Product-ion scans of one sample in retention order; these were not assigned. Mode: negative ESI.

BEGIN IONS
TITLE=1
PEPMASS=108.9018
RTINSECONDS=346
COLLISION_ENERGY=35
57.9430 859
69.0957 999
95.0015 832
97.1025 917
END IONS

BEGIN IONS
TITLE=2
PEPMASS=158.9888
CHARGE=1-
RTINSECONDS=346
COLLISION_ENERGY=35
59.0135 999
60.0167 27
61.0178 54
END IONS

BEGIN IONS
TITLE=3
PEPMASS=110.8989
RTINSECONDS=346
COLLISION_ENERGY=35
58.8965 716
60.6446 671
71.7915 694
78.9584 999
91.5816 725
104.7891 618
108.6529 780
END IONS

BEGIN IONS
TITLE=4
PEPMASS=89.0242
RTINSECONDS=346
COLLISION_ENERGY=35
61.0532 190
73.9887 179
89.0240 999
END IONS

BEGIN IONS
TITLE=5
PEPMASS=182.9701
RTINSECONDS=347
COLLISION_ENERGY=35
74.0824 874
75.9127 959
102.8890 783
108.9010 894
118.0194 999
167.0635 965
END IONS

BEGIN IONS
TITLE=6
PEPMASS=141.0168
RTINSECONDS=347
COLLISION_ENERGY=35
59.0135 999
END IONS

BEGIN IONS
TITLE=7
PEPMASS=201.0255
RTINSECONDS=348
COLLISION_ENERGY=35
59.0135 999
59.3404 99
65.7043 101
68.4890 115
70.2347 87
70.3813 85
72.2914 96
72.4528 81
141.5280 95
144.3536 90
173.5433 173
END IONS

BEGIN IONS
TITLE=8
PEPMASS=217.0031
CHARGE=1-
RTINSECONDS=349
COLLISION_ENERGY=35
59.0135 999
98.0690 20
174.9920 269
217.0021 58
END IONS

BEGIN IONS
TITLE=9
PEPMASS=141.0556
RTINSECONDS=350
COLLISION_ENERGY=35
59.0135 999
END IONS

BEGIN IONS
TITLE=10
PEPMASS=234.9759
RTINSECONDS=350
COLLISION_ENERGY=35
59.0135 999
83.3703 134
88.6054 117
106.7347 133
108.8663 155
150.2144 108
169.7222 118
212.3311 130
END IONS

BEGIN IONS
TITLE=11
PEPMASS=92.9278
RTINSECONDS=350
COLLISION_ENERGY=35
51.0696 650
53.9882 743
59.0135 999
64.0063 622
65.0141 844
65.9981 800
76.0622 736
END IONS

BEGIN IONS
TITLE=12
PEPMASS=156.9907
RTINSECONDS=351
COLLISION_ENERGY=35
59.0135 999
END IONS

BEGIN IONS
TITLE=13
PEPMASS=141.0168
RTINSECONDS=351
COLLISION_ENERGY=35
59.0135 999
END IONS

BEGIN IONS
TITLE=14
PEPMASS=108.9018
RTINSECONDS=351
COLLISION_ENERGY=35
50.2597 923
51.8025 920
51.8296 941
55.8173 848
59.6977 999
68.1153 971
74.4265 930
83.3046 951
93.8501 938
END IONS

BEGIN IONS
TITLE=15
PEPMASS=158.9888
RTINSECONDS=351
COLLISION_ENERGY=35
59.0135 999
60.0167 23
61.0177 56
END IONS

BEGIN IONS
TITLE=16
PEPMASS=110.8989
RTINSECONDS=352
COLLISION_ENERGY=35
64.5288 999
69.2162 851
73.3903 827
73.5867 791
87.4151 864
97.3520 808
END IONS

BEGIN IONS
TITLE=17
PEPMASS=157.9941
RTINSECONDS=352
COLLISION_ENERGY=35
59.0135 999
60.0168 307
END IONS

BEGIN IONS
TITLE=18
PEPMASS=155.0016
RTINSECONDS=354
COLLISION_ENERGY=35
59.0135 999
111.0193 23
END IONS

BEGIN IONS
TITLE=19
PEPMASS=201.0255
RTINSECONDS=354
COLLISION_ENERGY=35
59.0135 999
59.4756 133
63.2673 146
76.2010 140
124.8180 130
130.5807 108
170.6377 133
173.5546 324
183.7386 132
END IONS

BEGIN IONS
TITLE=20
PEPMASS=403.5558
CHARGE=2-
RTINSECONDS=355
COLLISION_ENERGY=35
53.3418 48
59.1088 51
78.9587 999
96.9690 55
134.0468 402
158.9250 107
174.9793 60
211.0001 53
272.9563 58
336.0278 103
339.0782 85
381.0888 69
399.0999 68
424.3239 51
529.9295 48
575.6833 49
728.1542 79
729.1542 53
END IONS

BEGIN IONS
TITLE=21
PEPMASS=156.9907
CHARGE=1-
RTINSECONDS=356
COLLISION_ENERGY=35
59.0135 999
END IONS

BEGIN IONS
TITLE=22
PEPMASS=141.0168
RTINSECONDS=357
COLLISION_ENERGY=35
59.0135 999
END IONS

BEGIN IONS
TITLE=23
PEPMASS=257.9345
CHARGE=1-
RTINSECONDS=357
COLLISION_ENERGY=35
58.0536 297
89.9632 305
103.9359 300
111.9348 349
128.0347 765
184.0012 999
201.8113 293
END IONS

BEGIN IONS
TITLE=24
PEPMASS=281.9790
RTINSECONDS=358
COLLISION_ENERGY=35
98.0545 68
127.0891 62
146.0447 69
149.9856 75
150.0083 72
184.0015 999
197.8913 65
227.9427 66
END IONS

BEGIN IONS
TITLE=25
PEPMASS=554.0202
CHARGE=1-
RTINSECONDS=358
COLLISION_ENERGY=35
146.0455 25
184.0013 999
369.0016 42
406.9662 920
407.9700 31
END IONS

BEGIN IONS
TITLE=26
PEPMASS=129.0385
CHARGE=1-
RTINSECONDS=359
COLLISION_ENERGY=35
57.0341 999
85.0291 784
85.0878 484
86.1147 540
109.0687 573
129.0381 860
END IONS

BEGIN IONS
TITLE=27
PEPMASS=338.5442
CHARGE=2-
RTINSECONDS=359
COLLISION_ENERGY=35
78.9587 999
89.0240 349
96.9692 295
100.0399 111
111.0196 779
142.0505 209
158.9249 580
176.9351 67
272.9572 162
274.0931 339
282.0382 121
290.9673 81
305.0174 60
323.0281 66
354.0579 118
384.9843 95
402.9943 333
566.0680 62
END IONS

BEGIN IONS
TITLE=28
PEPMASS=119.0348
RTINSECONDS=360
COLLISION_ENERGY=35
59.0135 999
END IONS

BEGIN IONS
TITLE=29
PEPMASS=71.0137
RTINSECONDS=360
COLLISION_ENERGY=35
63.3936 795
71.0133 999
END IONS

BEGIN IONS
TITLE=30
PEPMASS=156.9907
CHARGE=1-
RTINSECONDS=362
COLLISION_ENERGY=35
59.0135 999
END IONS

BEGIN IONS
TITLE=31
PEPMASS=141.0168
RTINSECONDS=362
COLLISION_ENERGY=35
59.0135 999
END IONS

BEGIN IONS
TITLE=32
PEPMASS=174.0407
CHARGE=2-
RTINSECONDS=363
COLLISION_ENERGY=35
66.2813 326
69.6353 340
88.0399 999
103.6155 329
106.4685 360
110.5349 306
117.8126 323
128.0350 352
199.2339 351
235.0824 299
280.1504 369
329.2784 333
END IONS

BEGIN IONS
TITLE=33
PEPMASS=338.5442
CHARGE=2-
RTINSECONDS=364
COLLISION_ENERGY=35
78.9587 999
89.0240 334
96.9693 479
100.0398 162
111.0195 692
142.0504 173
158.9249 544
168.9901 163
173.5549 130
272.9563 110
274.0929 259
282.0386 67
305.0180 66
323.0290 68
354.0595 106
384.9844 69
402.9939 336
566.0681 79
END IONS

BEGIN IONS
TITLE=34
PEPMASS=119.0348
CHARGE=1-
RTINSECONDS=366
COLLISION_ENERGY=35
59.0135 999
END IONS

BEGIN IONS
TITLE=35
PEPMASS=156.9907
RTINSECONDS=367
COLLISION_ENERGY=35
59.0135 999
END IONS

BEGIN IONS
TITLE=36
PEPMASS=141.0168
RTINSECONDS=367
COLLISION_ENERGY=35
59.0135 999
END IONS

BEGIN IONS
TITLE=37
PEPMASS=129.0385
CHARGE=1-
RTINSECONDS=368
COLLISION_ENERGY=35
85.0290 999
101.0237 455
129.0381 617
END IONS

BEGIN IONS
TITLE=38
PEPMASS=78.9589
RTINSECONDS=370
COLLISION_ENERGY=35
53.0219 39
58.0178 38
60.0370 44
62.9636 59
65.8701 41
67.8236 40
69.3033 37
78.9587 999
END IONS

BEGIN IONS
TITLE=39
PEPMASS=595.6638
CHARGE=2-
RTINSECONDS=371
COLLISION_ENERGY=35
78.9587 490
96.9693 90
111.0196 117
158.9249 306
176.9357 60
272.9567 172
305.0172 83
323.0283 103
384.9838 165
402.9944 351
442.1937 119
586.6579 55
587.1584 37
595.6628 999
603.2625 138
604.2657 36
788.3304 118
789.3351 50
END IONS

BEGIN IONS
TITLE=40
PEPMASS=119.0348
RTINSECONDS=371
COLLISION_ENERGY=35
59.0135 999
END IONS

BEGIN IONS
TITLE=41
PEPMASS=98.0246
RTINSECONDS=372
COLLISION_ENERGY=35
78.9587 999
79.9569 46
92.9689 40
98.0244 291
END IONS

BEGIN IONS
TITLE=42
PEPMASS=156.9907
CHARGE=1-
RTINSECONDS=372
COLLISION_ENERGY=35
59.0135 999
END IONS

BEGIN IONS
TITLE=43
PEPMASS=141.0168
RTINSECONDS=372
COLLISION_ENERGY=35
59.0135 999
END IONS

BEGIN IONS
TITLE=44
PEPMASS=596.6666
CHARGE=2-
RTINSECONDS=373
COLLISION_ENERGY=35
78.9587 999
96.9693 164
111.0195 145
158.9249 541
176.9352 93
272.9566 337
305.0177 103
323.0275 146
384.9835 242
385.9868 83
402.9944 568
403.9976 147
442.1938 119
587.1603 150
596.6656 929
603.2617 146
604.2648 131
789.3298 175
END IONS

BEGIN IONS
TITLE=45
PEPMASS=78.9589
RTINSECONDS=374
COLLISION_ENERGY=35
73.9170 45
78.9587 999
END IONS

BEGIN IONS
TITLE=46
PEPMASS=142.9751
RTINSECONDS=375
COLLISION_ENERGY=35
59.0135 999
78.9585 43
96.9691 32
END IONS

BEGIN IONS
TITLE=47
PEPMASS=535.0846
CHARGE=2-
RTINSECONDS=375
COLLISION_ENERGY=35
78.9587 999
81.2267 52
96.9691 106
128.0347 130
134.0466 133
143.0455 141
158.9249 95
179.0459 56
193.3208 53
254.0776 67
272.0881 104
272.9564 103
339.0777 54
371.0501 97
408.0102 243
426.0208 98
451.0155 70
535.0831 228
END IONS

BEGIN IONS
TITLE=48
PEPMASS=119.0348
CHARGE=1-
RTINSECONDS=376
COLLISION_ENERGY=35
59.0135 999
END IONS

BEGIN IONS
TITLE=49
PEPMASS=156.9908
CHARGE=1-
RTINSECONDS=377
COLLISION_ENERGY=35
59.0135 999
END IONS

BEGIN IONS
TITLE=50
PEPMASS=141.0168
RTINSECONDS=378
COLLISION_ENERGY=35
59.0135 999
END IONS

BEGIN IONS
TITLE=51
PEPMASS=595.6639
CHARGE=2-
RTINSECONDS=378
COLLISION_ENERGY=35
57.7438 83
78.9586 596
88.1954 75
96.9691 117
124.4075 77
128.0351 82
158.9248 241
272.9563 152
305.0180 102
323.0277 107
362.0494 358
362.9060 92
384.9833 160
402.9946 331
442.1930 111
595.6624 999
603.2664 127
895.9808 98
END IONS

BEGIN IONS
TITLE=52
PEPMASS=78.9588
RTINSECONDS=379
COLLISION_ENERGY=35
58.4302 16
62.9636 60
72.6860 22
78.9587 999
END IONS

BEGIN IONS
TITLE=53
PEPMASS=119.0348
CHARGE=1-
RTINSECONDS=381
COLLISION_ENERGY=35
59.0135 999
END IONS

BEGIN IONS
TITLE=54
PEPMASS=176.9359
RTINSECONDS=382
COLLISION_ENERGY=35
59.0134 66
78.9587 999
87.0081 36
158.9249 83
176.9365 34
END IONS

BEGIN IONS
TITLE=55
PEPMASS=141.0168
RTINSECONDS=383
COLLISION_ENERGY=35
59.0135 999
END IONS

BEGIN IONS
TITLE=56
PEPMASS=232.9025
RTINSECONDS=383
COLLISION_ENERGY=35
59.0134 48
78.9587 778
96.9693 999
END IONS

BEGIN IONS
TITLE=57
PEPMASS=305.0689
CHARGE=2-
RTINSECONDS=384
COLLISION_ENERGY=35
51.3101 162
73.7486 157
74.0242 265
78.9585 270
96.9691 260
99.0559 351
115.0033 256
128.0350 999
133.0137 883
143.0458 895
146.0450 159
153.0661 210
179.0455 158
210.0880 237
255.3948 171
272.0884 482
332.5513 156
474.3819 179
END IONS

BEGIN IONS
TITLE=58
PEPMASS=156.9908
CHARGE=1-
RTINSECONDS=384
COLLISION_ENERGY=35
59.0135 999
78.9587 35
96.9692 22
END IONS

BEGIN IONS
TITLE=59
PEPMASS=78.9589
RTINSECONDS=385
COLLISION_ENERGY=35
52.9548 16
54.4316 14
58.4806 15
62.9637 47
74.0244 17
78.9587 999
END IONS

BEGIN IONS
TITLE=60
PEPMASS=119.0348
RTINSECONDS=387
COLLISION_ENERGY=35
59.0135 999
END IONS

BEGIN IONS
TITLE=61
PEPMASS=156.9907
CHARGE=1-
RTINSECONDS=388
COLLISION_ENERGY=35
59.0135 999
END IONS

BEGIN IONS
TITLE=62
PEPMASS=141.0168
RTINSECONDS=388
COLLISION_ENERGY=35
59.0135 999
END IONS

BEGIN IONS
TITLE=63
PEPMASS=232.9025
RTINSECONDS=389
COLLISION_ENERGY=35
59.0135 88
72.0471 22
78.9587 767
96.9692 999
END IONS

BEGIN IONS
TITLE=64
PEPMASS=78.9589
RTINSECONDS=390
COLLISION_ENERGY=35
52.8964 32
62.6734 29
62.9637 72
65.1869 32
67.7970 28
71.6516 31
75.3172 35
78.9587 999
END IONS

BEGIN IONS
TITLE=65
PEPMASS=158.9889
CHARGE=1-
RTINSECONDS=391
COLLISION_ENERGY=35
59.0135 999
60.0167 21
61.0177 58
END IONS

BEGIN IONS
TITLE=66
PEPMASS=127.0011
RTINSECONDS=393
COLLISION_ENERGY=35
52.9645 90
59.0135 999
87.1022 113
90.9060 87
END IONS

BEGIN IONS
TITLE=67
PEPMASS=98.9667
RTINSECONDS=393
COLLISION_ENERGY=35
50.7383 198
60.9928 999
66.1563 188
80.9628 601
91.8446 168
END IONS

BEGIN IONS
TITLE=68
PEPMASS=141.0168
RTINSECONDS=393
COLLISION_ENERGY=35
59.0135 999
END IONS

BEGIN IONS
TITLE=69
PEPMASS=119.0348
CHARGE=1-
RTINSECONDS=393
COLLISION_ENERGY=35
59.0135 999
END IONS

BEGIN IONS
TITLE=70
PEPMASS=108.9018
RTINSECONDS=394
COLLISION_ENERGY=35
60.5473 898
68.5312 954
76.4049 999
93.6450 919
END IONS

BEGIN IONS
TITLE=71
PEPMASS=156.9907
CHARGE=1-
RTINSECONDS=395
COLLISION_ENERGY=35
59.0135 999
END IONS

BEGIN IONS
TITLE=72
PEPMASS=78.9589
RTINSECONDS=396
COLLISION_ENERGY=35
51.9792 41
52.0882 49
61.2417 47
62.9637 65
75.1726 50
78.9587 999
END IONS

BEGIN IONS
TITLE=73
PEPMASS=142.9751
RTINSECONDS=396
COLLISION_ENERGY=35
59.0135 999
78.9585 60
80.9163 32
96.9691 36
END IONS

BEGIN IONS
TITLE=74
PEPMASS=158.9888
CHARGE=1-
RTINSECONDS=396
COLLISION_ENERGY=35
59.0135 999
60.0167 24
61.0177 63
END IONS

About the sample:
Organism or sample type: Vibrio cholerae
MS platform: Thermo Fusion Orbitrap
Run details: strain: N16961 background; material: bacterial cells; genotype: wild type; method: hilic neg; sample source: Bacterial origin
Data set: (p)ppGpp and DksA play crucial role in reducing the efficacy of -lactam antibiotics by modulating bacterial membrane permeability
